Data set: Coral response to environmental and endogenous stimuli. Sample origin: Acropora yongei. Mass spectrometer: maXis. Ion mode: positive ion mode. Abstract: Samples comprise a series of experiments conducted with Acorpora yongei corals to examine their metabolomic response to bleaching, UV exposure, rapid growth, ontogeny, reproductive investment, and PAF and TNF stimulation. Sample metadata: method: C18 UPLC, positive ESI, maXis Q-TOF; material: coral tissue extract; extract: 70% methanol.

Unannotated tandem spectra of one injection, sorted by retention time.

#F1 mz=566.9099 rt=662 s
565.3906(7);565.3278(7);565.2865(4);563.4048(4);559.0391(3);435.2766(2);
420.2045(4);415.3232(4);391.2386(5);391.1599(3);385.0008(3);368.8856(3);
362.9165(3);344.1707(6);315.9148(3);308.1597(6);299.2948(3);294.9348(11);
230.9263(5);227.2844(3);226.9965(6);226.9525(100);226.8796(3);214.9627(3);
200.9565(5);190.9284(4);189.9918(4);177.1533(4);173.0766(5);159.9713(6);
158.9641(55);138.1258(5);135.0440(6);90.9753(5)

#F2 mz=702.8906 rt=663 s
631.5219(5);630.5744(6);608.8704(6);563.8065(6);557.8868(7);530.9058(5);
512.3390(5);502.5034(6);431.3989(8);430.8287(6);412.9540(5);390.8529(5);
390.3416(8);367.1485(6);364.9264(8);363.9371(8);362.9221(30);343.1930(9);
341.2197(7);329.1743(7);326.9179(6);322.2103(7);316.9449(7);312.0498(7);
311.1364(7);296.9856(7);294.9378(24);288.0375(5);275.0748(6);244.9790(7);
227.9539(8);226.9512(100);161.1058(6);159.9686(7);158.9627(19);120.9870(7)

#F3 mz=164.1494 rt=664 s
150.1200(4);149.1187(20);148.1133(17);147.1008(4);146.0849(4);138.0903(4);
137.1401(3);136.1069(20);135.1036(100);134.0963(55);131.0722(3);122.0980(4);
121.8344(3);121.0874(3);120.0794(31);119.0738(6);119.0549(2);118.0695(3);
117.0673(3);107.0734(3);106.0620(4);103.0544(4);93.0695(6)

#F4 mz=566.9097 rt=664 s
565.3416(4);565.2990(4);564.6320(6);563.4410(4);527.3061(5);491.3093(4);
483.2831(3);479.2707(5);362.9306(6);361.2265(6);335.1799(5);321.8201(2);
308.1274(4);307.1884(6);299.9106(3);295.1459(5);294.9398(28);280.8940(4);
277.1707(2);254.0504(6);231.1313(5);228.9610(10);228.0886(3);228.0615(2);
227.9538(16);226.9513(100);224.9883(5);216.9274(7);201.0490(7);177.0839(9);
160.9614(4);158.9629(60)

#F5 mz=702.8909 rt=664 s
701.3906(5);699.5800(4);692.8342(6);672.7390(4);670.4490(4);634.9028(3);
567.8192(4);564.2916(4);530.8996(3);522.3002(5);502.8767(4);431.9228(4);
430.9073(12);427.8584(3);406.1824(5);395.8923(4);369.9019(4);362.9271(11);
341.2334(5);315.0549(5);313.1256(3);298.0351(4);297.0019(3);294.9380(16);
277.1375(5);260.1195(4);228.9558(4);227.9554(8);226.9514(100);218.9399(5);
216.9244(4);200.9559(5);197.0814(3);158.9619(13);109.0965(5);90.9733(3)

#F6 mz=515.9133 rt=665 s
513.4523(9);513.3260(9);513.2178(10);511.5195(6);507.3690(10);485.3168(11);
477.3138(10);450.3063(10);448.3910(15);403.1935(10);381.2976(15);379.2477(15);
358.8718(10);315.2050(13);294.9357(14);291.1881(12);268.9348(13);246.1276(6);
245.1108(11);243.9425(27);242.9253(19);235.1319(12);228.9627(8);226.9514(100);
200.9491(15);175.9565(10);173.0777(5);170.9582(11);165.0538(10);158.9622(31);
123.0436(20);107.9680(15);106.9509(19)

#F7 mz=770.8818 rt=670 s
711.5931(6);709.8545(8);669.5474(6);642.8303(7);614.7706(7);570.8629(7);
566.8947(6);564.8163(7);503.0239(9);502.9659(9);498.8978(6);472.9048(6);
459.4344(7);438.8784(7);431.9256(14);430.9128(20);412.8556(7);406.9408(6);
396.9145(6);381.2328(9);372.9587(7);364.9351(8);362.9269(42);330.9739(6);
296.9881(7);295.3441(9);294.9370(25);276.9288(8);261.0768(8);227.9526(6);
226.9516(100);225.9386(6);216.9214(6);158.9642(7);129.9921(9);108.9490(7)

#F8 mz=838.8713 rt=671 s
801.6679(10);749.0468(10);650.9847(15);642.8252(10);638.8502(12);583.8745(13);
575.7853(12);570.8724(16);568.8865(10);567.8807(12);566.9025(23);566.8662(11);
524.3670(14);522.8460(10);498.9008(37);472.9091(14);433.1602(13);432.8994(10);
431.9205(18);430.9143(100);402.9120(10);362.9911(19);362.9266(31);343.0223(13);
327.8963(10);295.9327(11);294.9387(41);247.1385(12);227.9458(11);226.9499(82);
223.1621(16);216.9214(12);202.9922(13);200.9615(13);158.9578(11);134.9996(13)

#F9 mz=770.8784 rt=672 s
709.8349(5);602.4725(6);601.3593(7);601.2519(7);543.8542(5);540.8810(5);
515.8982(5);502.9708(5);498.8789(5);495.8195(5);447.9052(5);441.3086(5);
434.8730(5);432.9039(5);430.9118(16);427.8504(5);387.1937(5);367.9031(5);
364.9298(5);362.9239(31);361.7565(5);350.0132(5);296.8581(5);295.8680(6);
294.9390(20);284.9076(6);269.1291(6);227.9501(6);226.9513(100);224.8781(7);
205.0619(6);200.9532(6);182.0845(6);159.9607(6);158.9640(17);135.0021(6)

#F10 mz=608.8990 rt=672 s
606.8965(13);606.4113(22);576.3734(10);497.0921(16);484.0669(11);443.9254(11);
441.2877(12);408.1746(10);404.9163(19);403.2720(12);394.2786(10);393.3032(13);
385.2812(14);362.9233(13);340.3556(12);336.9303(36);283.3242(17);277.1841(12);
275.1931(14);271.1244(10);270.9792(26);268.9350(14);268.0756(14);266.9623(13);
265.9565(13);242.9462(13);226.9490(22);200.9514(100);194.9945(10);176.9781(11);
174.9533(12);165.0856(12);161.1939(10);158.9629(24);135.0027(34);129.9865(24)

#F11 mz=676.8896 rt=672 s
674.6068(10);657.5674(15);614.5591(10);612.8680(12);591.6285(12);575.3944(11);
506.9555(11);499.4732(11);476.9387(10);473.4333(9);472.8943(11);449.2920(13);
446.8991(19);444.4288(10);408.8624(11);407.9012(13);405.9582(10);404.9146(11);
399.2854(10);393.8836(9);359.3267(12);347.1781(12);337.9278(27);336.9296(30);
299.9211(10);299.1702(13);298.9087(10);294.9394(14);270.9806(22);268.9396(15);
243.9547(10);226.9493(35);200.9536(100);179.1372(15);158.9680(13);150.1240(11)

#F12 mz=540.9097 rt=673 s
539.3663(8);539.3154(8);539.2582(11);538.5808(12);538.3453(14);430.1877(17);
395.1960(13);391.2141(13);337.1652(14);337.0921(14);310.9287(7);306.6726(31);
270.9741(9);268.9364(11);255.1080(16);230.9349(14);226.9525(12);202.8535(10);
200.9525(100);158.9655(22);129.9832(15);93.8893(14)

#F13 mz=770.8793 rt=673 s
768.1467(11);638.8730(12);632.5555(10);627.4305(10);563.8070(12);514.9058(13);
506.8988(10);505.8491(12);501.2288(12);498.9016(19);476.8880(10);462.8809(11);
447.9235(16);430.9184(39);428.9022(12);421.1600(10);414.2731(12);409.1817(16);
365.0545(14);364.9366(11);364.9024(12);363.9602(12);363.9300(13);362.9268(49);
352.8983(10);335.2504(11);331.9245(10);294.9376(36);281.1353(12);243.9399(13);
227.9545(32);227.2187(11);226.9517(100);208.8877(11);159.9662(14);158.9603(25)

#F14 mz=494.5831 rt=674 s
491.4083(55);447.2961(45);432.2802(100);381.3004(67);359.2184(54);357.1506(57);
296.1907(74);242.2488(49);215.0651(62);213.0995(48);211.0216(40);200.9510(64);
167.0866(63);158.9621(70);150.1293(43)

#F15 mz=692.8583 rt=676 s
690.5121(12);669.0518(15);628.5137(13);533.4827(12);499.1021(14);489.2849(12);
472.9031(15);447.9031(12);422.9146(13);420.8802(15);415.7827(13);410.1209(11);
362.9264(11);354.8981(10);353.8999(11);352.9325(12);352.8988(23);344.1457(12);
337.9309(10);336.9250(22);303.8957(12);295.9583(16);294.9370(13);285.0131(10);
284.9896(13);270.9749(19);268.9508(16);265.9630(13);248.9358(13);246.9428(10);
242.9312(12);226.9526(100);218.9249(14);216.9246(22);200.9535(36);175.0384(11)

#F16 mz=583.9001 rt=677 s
583.9040(15);581.3100(11);553.3026(18);544.2721(10);539.2462(9);492.3646(11);
406.9532(10);401.0212(12);385.2226(14);381.3109(10);329.1303(10);315.2000(11);
298.9259(11);296.9919(9);291.1526(10);289.2507(12);264.9307(12);256.9741(12);
252.8688(11);244.0262(9);243.9439(24);242.9238(13);242.0004(13);241.8982(9);
226.9840(16);226.9503(100);216.9187(9);201.9645(11);200.9517(19);177.0391(11);
175.9567(25);174.9357(14);160.9641(9);158.9644(22);106.9495(11);90.9791(11)

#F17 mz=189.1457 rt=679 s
174.1165(7);173.1113(9);162.1061(9);161.1093(9);160.1107(9);159.0914(17);
158.0898(11);151.1584(5);150.9554(5);150.1225(29);149.1216(56);148.1148(5);
137.1296(5);136.9130(5);136.1015(8);136.0295(4);135.1007(20);134.0976(100);
131.0756(8);128.9584(7);123.0299(9);119.1407(6);119.0761(8);119.0364(4);
93.0685(10);58.9738(4)

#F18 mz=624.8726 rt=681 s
622.5809(9);622.5213(15);621.5683(9);554.8749(13);548.1588(9);469.3354(10);
458.8445(12);445.8462(10);445.6781(9);354.8984(14);353.1485(13);352.9014(16);
345.2063(12);342.8992(11);340.3574(11);336.9222(9);324.1541(16);294.9494(16);
282.9474(11);282.8871(11);271.9687(12);257.0776(11);233.1006(15);228.9594(9);
227.9547(20);226.9537(100);219.0973(16);218.9214(11);217.9470(17);217.1105(11);
216.9251(78);200.9709(25);200.9495(29);161.0154(11);158.9698(14);158.0668(11)

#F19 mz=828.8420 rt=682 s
786.7728(18);744.8000(17);694.1381(20);624.8344(32);558.8528(17);556.8646(24);
504.8027(17);503.2747(19);499.9095(17);490.8824(25);489.9012(17);488.8704(18);
480.8629(23);472.8880(19);447.8994(24);430.9124(37);425.1504(17);421.9319(17);
421.8975(24);420.8949(16);416.8489(16);394.8956(20);393.2324(16);362.9296(51);
354.9091(19);345.2268(16);336.9264(29);325.1530(17);294.9405(24);262.0621(18);
227.9596(16);226.9509(100);216.9284(34);200.9538(18);158.9606(26);135.0021(16)

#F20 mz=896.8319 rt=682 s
880.8493(19);803.7723(16);693.9022(23);684.7999(19);650.8791(17);625.8727(18);
624.8741(18);567.8673(22);558.9346(20);556.8475(27);556.7771(21);533.3242(21);
525.1611(16);498.8964(25);491.9277(19);490.8696(28);488.8788(35);472.9055(23);
469.9283(29);447.8886(17);432.9166(17);431.9233(19);430.9119(22);422.8902(19);
382.2988(22);381.2994(16);378.2781(16);363.2496(18);352.8987(27);336.9224(27);
294.9399(51);279.1592(17);228.9613(21);226.9516(100);200.9519(29);158.9626(60)

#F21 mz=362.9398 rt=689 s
361.2220(15);360.8329(8);360.3416(11);349.1159(6);303.1588(12);266.2146(14);
242.0540(20);233.0928(6);232.0609(28);231.0495(14);230.0564(23);229.9617(12);
226.9493(35);179.1449(20);161.9652(9);158.9646(100);149.1208(15);90.9764(29)

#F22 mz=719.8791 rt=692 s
667.8578(12);648.5278(9);612.4323(16);600.8740(9);489.8880(11);488.8842(10);
472.9053(19);469.0634(10);439.1225(10);430.9126(11);422.8777(11);381.1066(11);
380.9124(9);380.8192(14);379.9225(12);362.9327(18);326.9042(10);311.9274(22);
311.0143(9);310.9280(10);294.9452(15);282.1576(10);280.9688(10);265.9583(11);
255.8662(11);243.9395(19);242.9494(14);231.1386(10);227.9542(18);226.9528(100);
216.9255(9);200.9529(14);179.1033(13);174.9514(10);128.9511(9);90.9776(14)

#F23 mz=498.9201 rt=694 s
497.3235(6);496.5751(5);496.3005(4);488.2510(4);432.6783(3);423.2790(5);
406.9030(6);385.2361(4);366.9549(5);362.9250(5);361.2776(3);355.0969(6);
349.1628(4);344.2195(6);317.1655(4);302.9043(4);298.9170(4);297.9818(2);
294.9663(7);294.9424(4);279.1238(7);259.0660(7);227.9606(8);227.0720(3);
226.9526(46);223.0950(6);216.9198(5);184.8863(4);176.9711(4);170.9237(3);
162.9429(5);161.0254(5);158.9637(100);129.9906(4);126.8938(2);90.9743(11)

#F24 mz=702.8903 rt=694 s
700.0629(5);660.4418(5);636.3864(5);635.5332(4);599.8843(4);572.2888(4);
569.3835(4);569.3408(6);566.8979(4);566.8647(5);504.8557(6);472.8902(5);
440.9303(4);432.9349(5);431.2058(4);430.9130(9);404.9342(4);363.9215(6);
362.9314(23);361.8491(5);336.9293(5);329.2907(4);329.0127(4);296.9281(6);
295.0278(5);294.9402(17);293.0962(4);291.1438(4);228.9551(7);227.9551(6);
226.9918(6);226.9522(100);216.9256(6);198.9561(5);158.9653(17);120.9851(5)

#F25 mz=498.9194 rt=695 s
496.3472(5);495.5811(6);481.3693(9);456.1435(4);445.2349(5);425.1668(6);
417.2350(6);371.1090(8);365.2018(6);350.1362(5);302.2176(4);299.9557(3);
297.7332(3);294.9343(7);293.0882(6);281.1378(7);230.9199(7);230.1010(4);
227.9506(7);227.1133(3);226.9503(53);162.0610(8);160.0061(4);159.9683(14);
158.9628(100);139.0697(8);103.0081(8);90.9751(11)

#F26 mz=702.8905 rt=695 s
700.4285(6);644.6035(5);517.4003(5);498.9066(6);464.8685(5);462.8609(4);
461.1472(5);437.8789(6);432.9037(5);430.9725(6);430.9168(5);420.8853(6);
396.8794(4);364.8634(5);362.9272(26);354.2483(5);337.1909(5);336.9242(5);
329.2351(6);310.9499(6);306.9063(5);295.9434(5);294.9397(34);294.8796(5);
243.9362(5);228.9583(5);227.9507(8);226.9509(100);218.9254(5);216.9247(4);
213.0089(4);207.0303(5);200.9476(4);158.9610(24);132.8510(5);90.9744(6)

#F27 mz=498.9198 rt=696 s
497.3793(5);497.3438(4);496.8349(9);496.5754(24);496.4388(6);495.5656(4);
458.4188(7);441.2738(7);441.2362(4);386.1122(8);320.7950(7);298.9174(4);
296.9388(3);296.8668(6);294.9382(5);235.9229(8);234.2203(11);227.0514(4);
226.9854(6);226.9541(55);216.9230(6);200.9686(3);173.9731(5);167.0074(7);
162.9456(4);160.1178(4);159.9694(6);159.1999(5);159.0242(3);158.9648(100);
158.8962(5);90.9759(7)

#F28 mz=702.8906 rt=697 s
700.5222(5);697.7438(5);634.5162(8);519.8643(5);514.8804(8);504.8772(7);
500.8695(6);497.8188(5);481.9443(10);479.8843(8);469.0298(6);436.8701(6);
430.9171(31);422.9521(7);367.0661(6);366.9822(6);366.8983(7);364.9260(5);
363.9254(7);362.9296(37);344.9885(6);326.9337(7);325.2087(6);322.9373(5);
314.1570(6);295.9485(8);294.9736(11);294.9427(21);294.0856(6);253.1015(7);
230.1748(6);228.9717(9);227.9545(11);226.9530(100);215.2234(7);158.9654(38)

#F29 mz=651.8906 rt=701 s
649.4772(14);595.5114(14);585.3177(15);582.3411(11);551.4448(15);515.7934(11);
455.1740(17);448.3132(12);446.0742(11);420.8967(12);393.3026(13);378.8156(23);
375.9353(16);371.1773(14);362.9224(16);319.1087(12);312.1611(11);312.0064(14);
311.9240(17);311.0405(19);310.9190(14);309.1795(14);294.9359(22);265.9614(18);
247.0945(15);245.9727(13);243.9382(53);242.9252(12);242.0464(16);227.2536(12);
226.9491(100);200.9467(13);175.9583(12);174.9372(14);158.9631(28);120.0013(16)

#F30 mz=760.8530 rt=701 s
651.8682(19);626.4110(21);576.8647(18);572.8423(17);566.8754(15);558.1950(18);
534.8408(18);531.8625(15);488.9430(17);486.9779(16);472.9126(15);431.0832(16);
430.9074(42);422.8833(18);420.8813(21);404.9168(20);393.2986(15);385.1790(16);
378.9201(16);371.2080(17);362.9279(35);354.8950(24);353.9194(15);352.8956(42);
337.0221(17);294.9293(17);286.9667(18);281.1272(19);228.9608(25);226.9511(100);
218.9113(17);216.9223(50);200.9505(21);158.9577(19);109.1047(17);107.9623(22)

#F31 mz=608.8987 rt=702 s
606.4142(13);566.2948(12);543.4890(12);526.8235(12);515.8859(13);514.8875(11);
472.9058(14);446.8669(11);430.9118(13);425.9194(11);404.9121(33);402.9419(14);
401.9598(12);401.9319(12);378.9068(12);355.0747(12);337.9250(14);336.9234(100);
334.7191(14);332.2333(14);311.9417(20);299.0548(15);279.1939(14);271.9746(14);
270.9723(20);269.9541(12);268.9662(12);265.9588(24);247.1716(13);226.9494(49);
221.0699(18);209.0727(14);203.0649(11);200.9503(54);158.9545(16);129.9846(16)

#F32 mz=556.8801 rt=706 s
555.2693(16);554.8613(19);523.3142(18);500.4779(16);486.2840(20);400.0525(15);
351.0670(13);319.0232(7);312.8787(10);308.8995(20);298.9081(9);288.1545(17);
282.1658(17);279.1519(18);277.1902(15);268.9653(16);268.9294(19);231.9365(20);
227.9560(28);226.9523(100);218.9164(13);217.9483(6);216.9208(50);208.9384(14);
200.9504(18);158.9627(20);129.9829(20);123.1148(10)

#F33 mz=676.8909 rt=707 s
674.5510(11);674.3805(12);673.6158(8);651.8881(9);651.8424(11);590.4757(9);
540.8682(10);514.8707(8);506.4213(8);475.9342(8);472.9012(17);472.2163(8);
469.9055(13);459.0073(10);430.9136(12);406.9597(9);405.9252(23);404.9120(28);
394.2975(12);366.9029(9);362.9263(9);338.9771(13);338.9501(10);336.9260(100);
327.8996(9);305.1821(11);294.9369(8);270.9807(25);243.9386(8);238.9876(9);
227.9470(9);226.9498(20);201.9496(15);200.9504(44);158.9576(10);116.0469(12)

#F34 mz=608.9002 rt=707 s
607.3867(11);607.2924(11);528.0551(8);517.9196(8);507.0754(9);460.8981(9);
446.9066(11);409.3285(8);404.9154(8);393.2984(8);379.9092(10);373.3389(8);
356.0701(10);355.0607(12);352.8965(8);343.1325(8);337.9359(9);336.9321(10);
335.1904(9);317.1810(8);301.2109(12);289.9274(10);268.9319(10);266.2047(11);
239.0984(12);226.9521(31);221.9624(10);218.9160(8);206.8923(8);200.9515(100);
197.9734(9);178.0862(13);158.9601(22);135.0015(18);134.0208(14);132.9883(12)

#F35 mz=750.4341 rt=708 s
748.3880(6);744.8425(5);736.8742(5);727.3860(4);713.3755(5);712.3843(13);
711.3790(40);710.3808(37);709.8449(5);709.3839(100);708.7849(4);693.4033(5);
690.4456(4);489.8723(6);446.8819(5);439.8754(5);412.8557(5);411.1873(4);
410.8484(6);410.1468(5);393.3028(5);362.9268(12);352.8969(5);344.0626(5);
301.9923(4);294.9447(5);270.9734(6);226.9526(10);218.9133(5);216.9215(10);
206.9326(6);200.9525(6);190.9250(5);158.9617(5);136.0027(5);135.0043(6)

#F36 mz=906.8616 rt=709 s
898.8782(15);685.5964(13);643.7999(15);634.8592(13);619.0270(15);617.8343(17);
566.8853(37);533.3238(15);502.8770(13);500.9108(19);499.8919(28);498.9840(19);
498.9031(61);497.4071(13);490.8730(13);480.4568(13);444.9365(18);437.1668(15);
433.8940(16);432.9097(13);431.9109(31);431.1127(14);430.9149(64);426.8301(14);
420.8932(13);363.9240(12);362.9260(100);342.8715(14);296.9575(16);294.9360(37);
228.9581(13);227.9595(12);226.9505(78);200.9516(15);177.0840(15);147.0045(12)

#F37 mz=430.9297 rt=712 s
429.3748(17);429.3171(8);428.4228(6);428.3115(9);376.2523(7);364.3045(13);
315.1080(15);307.1048(8);305.3044(15);296.0596(5);293.2038(12);226.9547(37);
200.9560(10);176.9278(13);164.1459(13);160.9665(15);159.9732(13);159.1060(5);
158.9636(100);90.9766(14)

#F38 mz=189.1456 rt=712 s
189.1419(8);175.1007(6);174.1338(12);174.1243(8);174.1160(14);173.1131(11);
172.1180(7);171.0946(8);161.1206(6);160.1142(7);159.0965(10);158.0959(8);
151.1278(7);150.1253(10);149.1550(3);149.1192(57);148.1117(26);144.0778(8);
135.0980(12);134.0961(100);132.0698(8);130.9629(8);128.9641(8);120.9648(8);
120.0774(9);118.0668(8);107.0710(10);106.9063(8);106.0643(11)

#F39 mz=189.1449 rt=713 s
176.0872(8);174.1272(11);173.1090(15);171.1157(9);160.1094(11);159.0861(12);
150.1252(23);149.1199(67);148.1167(14);135.0982(24);134.0961(100);130.0627(8);
128.9597(10);119.0725(9);118.0626(8);117.0764(14);117.0592(8);115.0503(19);
62.0134(10)

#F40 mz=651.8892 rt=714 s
650.3260(18);649.5159(11);622.2852(11);618.3694(17);514.8956(13);490.4283(12);
447.9731(12);431.9194(14);404.9087(10);391.1043(11);379.9108(16);379.2427(13);
362.9236(16);336.9366(20);326.8851(12);323.1430(13);311.9229(12);310.9204(26);
276.0854(14);265.9912(12);265.1091(11);263.1233(21);244.9794(16);243.9398(16);
242.9644(20);228.9554(11);227.9537(16);226.9495(100);200.9518(20);175.9552(15);
175.0298(15);174.9482(11);159.9684(11);158.9613(15);135.0022(15);107.9688(13)
